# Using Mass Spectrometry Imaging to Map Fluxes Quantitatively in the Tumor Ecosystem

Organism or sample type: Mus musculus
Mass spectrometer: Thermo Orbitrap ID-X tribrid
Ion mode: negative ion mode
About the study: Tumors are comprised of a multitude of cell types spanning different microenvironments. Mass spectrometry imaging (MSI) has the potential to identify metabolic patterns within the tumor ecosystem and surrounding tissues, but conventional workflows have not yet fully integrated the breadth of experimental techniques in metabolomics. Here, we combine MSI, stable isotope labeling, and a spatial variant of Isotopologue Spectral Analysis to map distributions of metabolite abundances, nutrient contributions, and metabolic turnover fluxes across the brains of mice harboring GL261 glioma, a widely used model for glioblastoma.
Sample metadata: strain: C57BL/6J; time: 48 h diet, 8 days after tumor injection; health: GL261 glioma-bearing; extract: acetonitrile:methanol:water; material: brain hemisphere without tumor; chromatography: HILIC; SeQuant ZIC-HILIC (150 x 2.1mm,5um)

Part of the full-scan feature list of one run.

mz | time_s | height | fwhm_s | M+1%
155.947 | 315 | 8.1e3 | 19 | 16
75.009 | 315 | 6.1e3 | 8 | -
100.986 | 315 | 5.6e3 | 19 | -
94.984 | 315 | 3.4e3 | 15 | -
87.045 | 315 | 2.1e3 | 38 | -
89.024 | 317 | 2.4e4 | 8 | -
171.030 | 317 | 1.5e4 | 11 | -
92.022 | 317 | 6.6e3 | 37 | -
171.139 | 317 | 2.1e3 | 52 | -
127.040 | 317 | 1.7e3 | 13 | -
242.052 | 319 | 3.6e3 | 13 | -
401.058 | 319 | 3.4e3 | 23 | -
80.965 | 319 | 3.2e3 | 17 | -
187.109 | 319 | 3.0e3 | 9 | -
76.971 | 319 | 2.8e3 | 15 | -
210.034 | 319 | 2.3e3 | 61 | -
256.050 | 319 | 2.2e3 | 15 | -
211.084 | 319 | 1.9e3 | 9 | -
361.007 | 319 | 1.6e3 | 15 | -
87.009 | 321 | 2.7e4 | 29 | -
354.032 | 321 | 7.2e3 | 8 | -
75.009 | 321 | 6.4e3 | 13 | -
94.983 | 321 | 6.4e3 | 11 | -
88.040 | 321 | 5.6e3 | 8 | -
107.934 | 321 | 4.7e3 | 13 | -
237.062 | 321 | 3.8e3 | 11 | -
146.046 | 321 | 3.2e3 | 15 | -
143.035 | 321 | 2.4e3 | 8 | -
96.009 | 321 | 2.0e3 | 100 | -
89.027 | 321 | 1.6e3 | 13 | -
303.233 | 321 | 1.5e3 | 15 | -
91.024 | 321 | 1.4e3 | 15 | -
202.049 | 323 | 2.8e4 | 11 | 6
341.172 | 323 | 1.8e4 | 7 | 16
206.103 | 323 | 9.9e3 | 11 | -
73.029 | 323 | 8.9e3 | 11 | -
390.098 | 323 | 8.8e3 | 11 | 14
157.037 | 323 | 8.7e3 | 6 | -
146.082 | 323 | 5.6e3 | 9 | -
119.050 | 323 | 5.1e3 | 11 | -
83.014 | 323 | 5.0e3 | 15 | -
130.087 | 323 | 4.8e3 | 78 | -
211.001 | 323 | 4.6e3 | 9 | -
163.040 | 323 | 4.5e3 | 13 | -
90.028 | 323 | 4.5e3 | 22 | -
185.007 | 323 | 4.2e3 | 9 | -
93.035 | 323 | 4.2e3 | 11 | -
222.095 | 323 | 3.8e3 | 9 | -
348.087 | 323 | 3.5e3 | 13 | -
262.130 | 323 | 3.3e3 | 7 | -
383.122 | 323 | 2.6e3 | 7 | -
141.017 | 323 | 2.4e3 | 9 | -
116.035 | 323 | 2.4e3 | 37 | -
333.050 | 323 | 2.1e3 | 11 | -
103.004 | 323 | 2.0e3 | 35 | -
225.038 | 323 | 1.7e3 | 11 | -
347.103 | 325 | 1.0e4 | 11 | -
101.023 | 325 | 6.3e3 | 9 | -
132.868 | 325 | 5.3e3 | 19 | -
220.119 | 325 | 4.4e3 | 11 | -
469.204 | 325 | 3.9e3 | 9 | -
160.098 | 325 | 2.7e3 | 13 | -
159.077 | 325 | 2.0e3 | 9 | -
88.040 | 327 | 6.3e3 | 22 | -
116.934 | 327 | 4.2e3 | 63 | -
158.118 | 327 | 3.1e3 | 7 | -
174.013 | 327 | 2.4e3 | 7 | -
80.975 | 327 | 2.4e3 | 13 | -
99.045 | 327 | 1.6e3 | 22 | -
180.064 | 329 | 1.1e4 | 11 | -
290.088 | 329 | 9.8e3 | 13 | -
173.494 | 329 | 6.9e3 | 11 | -
92.025 | 329 | 3.5e3 | 30 | -
617.202 | 329 | 3.1e3 | 7 | -
88.012 | 329 | 2.8e3 | 9 | -
216.831 | 329 | 2.3e3 | 22 | -
330.081 | 329 | 2.1e3 | 9 | -
349.041 | 329 | 1.8e3 | 22 | -
376.136 | 329 | 1.7e3 | 11 | -
484.132 | 330 | 2.4e4 | 9 | 24
115.002 | 330 | 1.1e4 | 9 | -
512.164 | 330 | 5.6e3 | 7 | -
506.115 | 330 | 4.8e3 | 9 | -
230.067 | 330 | 3.8e3 | 9 | -
320.092 | 330 | 3.7e3 | 11 | -
121.041 | 330 | 3.3e3 | 11 | -
365.036 | 330 | 3.1e3 | 14 | -
175.081 | 330 | 2.8e3 | 16 | -
174.967 | 330 | 2.4e3 | 16 | -
170.046 | 330 | 2.3e3 | 11 | -
367.052 | 332 | 3.0e4 | 20 | 15
105.936 | 332 | 1.6e4 | 35 | -
99.009 | 332 | 1.6e4 | 7 | -
175.017 | 332 | 1.1e4 | 14 | -
130.931 | 332 | 1.0e4 | 29 | -
156.946 | 332 | 9.3e3 | 22 | -
483.124 | 332 | 7.3e3 | 7 | -
107.934 | 332 | 6.9e3 | 11 | -
134.866 | 332 | 6.8e3 | 16 | -
212.835 | 332 | 6.2e3 | 16 | -
196.867 | 332 | 4.8e3 | 13 | -
102.020 | 332 | 4.4e3 | 11 | -
175.038 | 332 | 4.3e3 | 14 | -
194.869 | 332 | 4.2e3 | 14 | -
205.832 | 332 | 3.2e3 | 14 | -
341.072 | 332 | 2.9e3 | 13 | -
175.010 | 332 | 2.8e3 | 14 | -
74.025 | 332 | 2.7e3 | 35 | -
294.029 | 332 | 2.4e3 | 13 | -
89.941 | 332 | 2.3e3 | 9 | -
117.056 | 332 | 1.6e3 | 20 | -
253.002 | 334 | 2.2e4 | 12 | 6
385.063 | 334 | 2.0e4 | 16 | 15
358.046 | 334 | 2.0e4 | 14 | -
372.031 | 334 | 1.8e4 | 16 | -
115.002 | 334 | 1.6e4 | 11 | -
125.900 | 334 | 1.5e4 | 16 | -
197.007 | 334 | 1.5e4 | 18 | -
173.495 | 334 | 1.4e4 | 14 | -
393.013 | 334 | 7.0e3 | 12 | -
78.967 | 334 | 6.0e3 | 30 | -
214.833 | 334 | 5.3e3 | 16 | -
127.897 | 334 | 4.9e3 | 26 | -
136.863 | 334 | 4.7e3 | 9 | -
123.901 | 334 | 4.5e3 | 20 | -
257.007 | 334 | 4.2e3 | 12 | -
132.929 | 334 | 4.2e3 | 50 | -
165.034 | 334 | 3.9e3 | 12 | -
437.020 | 334 | 3.7e3 | 11 | -
375.002 | 334 | 3.3e3 | 9 | -
239.024 | 334 | 3.3e3 | 22 | -
170.997 | 334 | 3.2e3 | 18 | -
189.004 | 334 | 3.1e3 | 28 | -
127.004 | 334 | 3.1e3 | 11 | -
203.834 | 334 | 2.9e3 | 14 | -
470.063 | 334 | 2.7e3 | 14 | -
174.333 | 334 | 2.7e3 | 12 | -
87.764 | 334 | 2.4e3 | 11 | -
278.002 | 334 | 2.3e3 | 14 | -
570.047 | 334 | 2.2e3 | 9 | -
215.837 | 334 | 2.2e3 | 16 | -
143.108 | 334 | 2.1e3 | 20 | -
355.980 | 334 | 2.0e3 | 22 | -
388.005 | 334 | 2.0e3 | 7 | -
221.800 | 334 | 1.9e3 | 14 | -
191.056 | 334 | 1.9e3 | 18 | -
72.993 | 334 | 1.7e3 | 16 | -
181.072 | 336 | 2.0e4 | 7 | -
132.868 | 336 | 1.8e4 | 14 | -
175.032 | 336 | 1.6e4 | 11 | -
234.992 | 336 | 1.0e4 | 12 | -
125.900 | 336 | 1.0e4 | 39 | -
71.014 | 336 | 9.3e3 | 31 | -
85.030 | 336 | 8.8e3 | 11 | -
134.865 | 336 | 8.5e3 | 14 | -
113.024 | 336 | 6.3e3 | 16 | -
116.934 | 336 | 5.6e3 | 11 | -
175.043 | 336 | 4.8e3 | 13 | -
175.040 | 336 | 4.0e3 | 13 | -
175.012 | 336 | 2.7e3 | 11 | -
201.021 | 336 | 2.4e3 | 13 | -
223.798 | 336 | 2.1e3 | 12 | -
80.975 | 336 | 2.0e3 | 13 | -
77.970 | 337 | 8.4e3 | 7 | -
75.009 | 337 | 6.5e3 | 9 | -
102.056 | 337 | 6.0e3 | 31 | -
278.999 | 337 | 5.9e3 | 16 | -
351.044 | 337 | 4.8e3 | 12 | -
389.014 | 337 | 4.8e3 | 13 | -
365.089 | 337 | 2.9e3 | 13 | -
115.076 | 337 | 2.2e3 | 14 | -
358.035 | 337 | 2.1e3 | 12 | -
114.020 | 337 | 1.6e3 | 45 | -
114.902 | 337 | 1.5e3 | 14 | -
116.928 | 339 | 1.3e4 | 14 | -
99.009 | 339 | 1.1e4 | 7 | -
356.976 | 339 | 9.4e3 | 22 | -
94.978 | 339 | 4.8e3 | 14 | -
571.051 | 339 | 4.6e3 | 11 | -
161.046 | 339 | 3.8e3 | 18 | -
274.950 | 339 | 3.4e3 | 17 | -
386.113 | 339 | 3.2e3 | 14 | -
253.093 | 339 | 2.7e3 | 9 | -
129.056 | 339 | 2.3e3 | 43 | -
173.045 | 339 | 2.0e3 | 60 | -
259.007 | 339 | 2.0e3 | 14 | -
231.051 | 339 | 1.5e3 | 11 | -
91.021 | 341 | 2.1e4 | 7 | -
288.120 | 341 | 5.2e3 | 11 | -
434.954 | 341 | 3.3e3 | 9 | -
96.970 | 341 | 2.4e3 | 14 | -
395.021 | 341 | 1.9e3 | 14 | -
193.014 | 341 | 1.7e3 | 9 | -
78.959 | 343 | 2.5e4 | 17 | -
172.957 | 343 | 1.9e4 | 11 | -
154.946 | 343 | 1.9e4 | 11 | -
572.082 | 343 | 5.8e3 | 11 | -
263.071 | 343 | 3.9e3 | 11 | -
126.903 | 343 | 2.7e3 | 46 | -
219.051 | 343 | 2.1e3 | 9 | -
